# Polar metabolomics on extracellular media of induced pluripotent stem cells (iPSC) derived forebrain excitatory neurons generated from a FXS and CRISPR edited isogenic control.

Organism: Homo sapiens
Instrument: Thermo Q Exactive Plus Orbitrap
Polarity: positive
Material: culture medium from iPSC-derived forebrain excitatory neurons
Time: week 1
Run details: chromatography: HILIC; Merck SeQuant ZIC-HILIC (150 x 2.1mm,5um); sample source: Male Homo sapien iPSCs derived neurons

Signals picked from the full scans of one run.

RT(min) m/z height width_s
2.46 300.201 2.7e5 7
2.46 154.053 1.7e5 37
2.46 460.159 1.7e5 10
2.46 241.154 1.6e5 160
2.46 188.071 1.2e5 7
2.46 212.164 1.0e5 9
2.46 205.097 9.8e4 6
2.46 241.986 6.9e4 23
2.49 231.170 3.0e5 7
2.49 315.264 2.6e5 7
2.49 198.149 2.5e5 47
2.49 222.112 1.9e5 9
2.49 137.046 1.6e5 7
2.49 265.129 1.3e5 6
2.49 302.196 1.3e5 10
2.49 234.206 1.3e5 6
2.49 256.175 1.2e5 6
2.49 180.102 1.1e5 46
2.49 163.123 1.0e5 14
2.49 200.128 9.2e4 23
2.49 210.112 9.1e4 32
2.49 282.136 8.7e4 30
2.49 218.139 7.4e4 7
2.49 137.071 7.2e4 17
2.49 203.092 7.2e4 10
2.49 449.349 5.5e4 13
2.49 283.165 5.1e4 30
2.51 137.082 2.1e5 16
2.51 261.121 1.5e5 13
2.51 284.197 1.4e5 10
2.51 212.128 1.2e5 16
2.51 242.175 1.0e5 9
2.51 184.170 8.7e4 13
2.51 140.107 8.6e4 52
2.51 118.090 8.2e4 17
2.51 261.131 7.9e4 9
2.51 194.081 7.7e4 6
2.51 182.190 7.3e4 14
2.51 224.092 6.4e4 10
2.51 149.071 4.6e4 16
2.51 165.139 3.9e4 20
2.54 563.222 3.5e5 10
2.54 283.112 3.2e5 11
2.54 195.088 1.4e5 24
2.54 211.181 1.1e5 36
2.54 234.124 9.4e4 24
2.54 235.080 8.6e4 17
2.54 118.082 8.4e4 19
2.54 238.199 7.8e4 55
2.54 296.135 7.4e4 23
2.54 158.081 6.8e4 32
2.54 183.149 6.1e4 53
2.54 208.181 5.5e4 17
2.54 139.988 5.3e4 23
2.54 232.119 5.3e4 33
2.54 210.134 4.9e4 14
2.56 170.065 1.2e5 29
2.56 173.129 5.9e4 24
2.56 192.102 5.7e4 20
2.56 176.107 5.2e4 29
2.56 116.082 5.2e4 33
2.58 72.081 4.6e5 19
2.58 146.980 1.5e5 42
2.58 216.066 1.4e5 33
2.58 185.128 1.2e5 34
2.58 217.104 1.2e5 14
2.58 228.123 9.5e4 36
2.58 89.071 9.0e4 79
2.58 118.091 8.8e4 19
2.58 72.045 8.6e4 36
2.58 157.989 8.0e4 6
2.58 209.128 7.6e4 30
2.58 212.087 7.5e4 22
2.58 206.090 7.3e4 10
2.58 229.155 6.6e4 26
2.58 206.154 6.1e4 55
2.58 151.073 5.8e4 121
2.58 170.129 5.6e4 17
2.58 302.125 4.7e4 16
2.61 163.098 2.5e5 157
2.61 172.133 1.2e5 32
2.61 152.057 1.1e5 99
2.61 214.099 1.1e5 53
2.61 268.148 1.0e5 16
2.61 167.082 7.3e4 22
2.61 257.149 6.4e4 45
2.61 265.111 6.3e4 20
2.61 176.082 4.2e4 16
2.63 125.071 3.8e5 37
2.63 140.082 3.4e5 33
2.63 159.113 2.4e5 161
2.63 128.082 1.8e5 153
2.63 155.118 1.6e5 27
2.63 156.991 1.6e5 9
2.63 117.066 1.3e5 22
2.63 157.097 1.3e5 143
2.63 130.098 1.1e5 63
2.63 173.071 1.1e5 14
2.63 202.072 9.7e4 49
2.63 185.201 9.6e4 24
